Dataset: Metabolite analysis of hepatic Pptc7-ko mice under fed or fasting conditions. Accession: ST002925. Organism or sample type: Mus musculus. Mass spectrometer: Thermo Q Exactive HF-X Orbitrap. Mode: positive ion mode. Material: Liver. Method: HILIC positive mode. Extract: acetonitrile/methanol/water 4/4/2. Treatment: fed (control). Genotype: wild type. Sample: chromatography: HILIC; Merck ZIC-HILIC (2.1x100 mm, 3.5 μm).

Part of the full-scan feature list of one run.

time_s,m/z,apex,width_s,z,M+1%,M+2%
748,111.0556,4.4e5,12,1,6,-
748,90.0919,3.5e5,13,-,-,-
749,162.1124,8.9e5,86,1,8,-
749,136.0618,6.8e5,19,-,-,-
749,721.5068,5.0e5,94,-,-,-
749,125.9379,3.9e5,12,-,-,-
750,255.1008,3.2e5,5,-,-,-
751,86.9092,2.1e6,13,-,-,-
752,495.1943,6.1e5,6,1,26,-
752,274.2739,4.8e5,203,-,-,-
752,74.0971,8.7e5,22,-,-,-
752,222.0549,3.1e5,409,-,-,-
753,118.1229,4.5e5,301,-,-,-
753,86.0970,3.4e5,32,-,-,-
753,272.0174,2.6e5,136,-,-,-
754,130.1227,5.4e5,10,-,-,-
754,288.2895,2.9e5,406,1,21,-
754,680.4802,2.4e5,146,1,57,-
754,161.1303,1.6e6,9,1,5,-
754,663.4537,1.5e6,91,1,47,-
754,124.0871,5.5e5,259,1,9,-
754,182.1149,5.4e5,8,-,-,-
754,90.0555,4.4e5,21,-,-,-
754,159.6375,4.2e5,6,-,-,-
755,104.1074,2.1e6,38,-,-,-
755,101.0601,1.1e6,9,1,7,-
755,111.0920,2.5e5,26,-,-,-
756,160.6301,4.3e5,6,-,-,-
757,134.1176,7.7e5,148,-,-,-
757,225.2073,4.6e5,138,1,14,-
757,130.1592,3.6e5,139,-,-,-
758,181.0284,1.8e6,547,-,-,-
761,90.0919,4.1e5,13,-,-,-
764,74.0607,6.6e5,30,-,-,-
765,106.0867,1.6e6,144,-,-,-
772,455.1628,1.2e6,4,1,21,7
772,138.0581,1.1e6,15,-,-,-
774,129.1024,5.7e5,18,1,7,-
775,100.0874,2.8e6,136,-,-,-
776,164.0082,1.3e6,5,-,-,-
776,185.9903,5.4e5,5,-,-,-
782,112.0873,2.3e6,20,-,-,-
782,101.0714,4.7e5,275,-,-,-
783,95.0609,4.8e5,27,-,-,-
786,156.0421,7.8e5,7,1,3,-
788,116.1073,3.3e5,92,-,-,-
790,111.0556,5.5e5,124,-,-,-
793,265.1757,2.7e6,9,1,11,1
793,230.2478,3.5e5,292,-,-,-
793,425.0443,3.5e5,8,-,-,-
793,120.0810,2.6e5,404,-,-,-
795,170.0576,5.7e5,6,-,-,-
795,146.0812,3.5e5,564,-,-,-
797,74.0607,6.6e5,498,-,-,-
804,196.0733,5.7e5,7,1,7,-
809,110.0716,1.0e6,119,-,-,-
809,108.0560,3.8e5,137,-,-,-
815,90.0555,3.9e5,91,-,-,-
815,104.1074,8.1e5,71,-,-,-
817,88.0763,3.2e6,373,1,5,-
821,210.0889,5.2e5,11,-,-,-
822,159.1128,2.8e5,21,1,8,-
834,233.1496,2.3e6,5,1,11,-
834,144.1020,2.8e5,5,-,-,-
834,686.4391,2.5e5,183,-,-,-
835,130.0864,2.7e5,9,1,8,-
835,194.0578,1.4e6,7,1,6,-
836,145.1336,2.7e5,56,-,-,-
841,345.0781,3.4e5,9,1,13,-
851,246.1560,2.6e5,7,1,8,-
856,266.1597,2.6e5,7,-,-,-
859,284.0325,9.5e5,6,1,5,3
859,222.0292,5.8e5,6,1,5,9
859,262.0506,4.6e5,6,-,-,-
859,367.1393,3.9e5,5,1,11,-
859,389.1212,3.5e5,5,1,9,-
859,86.0970,2.8e5,345,-,-,-
859,102.0918,1.6e6,9,1,6,-
859,120.1022,7.4e5,10,1,6,-
859,362.0097,3.1e5,6,1,12,-
861,147.0764,2.6e5,288,-,-,-
868,318.2023,2.9e5,7,1,16,-
876,298.0967,3.4e5,18,1,11,-
878,250.0934,3.1e5,16,1,11,-
881,203.1390,4.5e5,11,1,12,-
892,375.2237,4.8e5,7,1,16,-
896,132.0769,4.8e5,179,1,5,-
900,144.9822,6.6e5,420,-,-,-
905,218.1499,8.2e5,7,1,9,-
905,146.9803,3.0e5,406,-,-,-
906,149.1285,1.3e6,15,1,7,-
909,232.1404,2.7e5,7,1,9,-
917,139.0577,2.5e5,26,-,-,-
920,484.2767,7.0e5,14,1,26,4
923,242.6419,7.0e5,15,2,24,-
924,357.1226,5.0e5,14,-,-,-
936,177.1234,2.8e5,34,-,-,-
941,139.0577,2.6e5,23,-,-,-
947,203.1503,2.8e6,11,1,9,-
969,203.1503,2.9e6,14,-,-,-
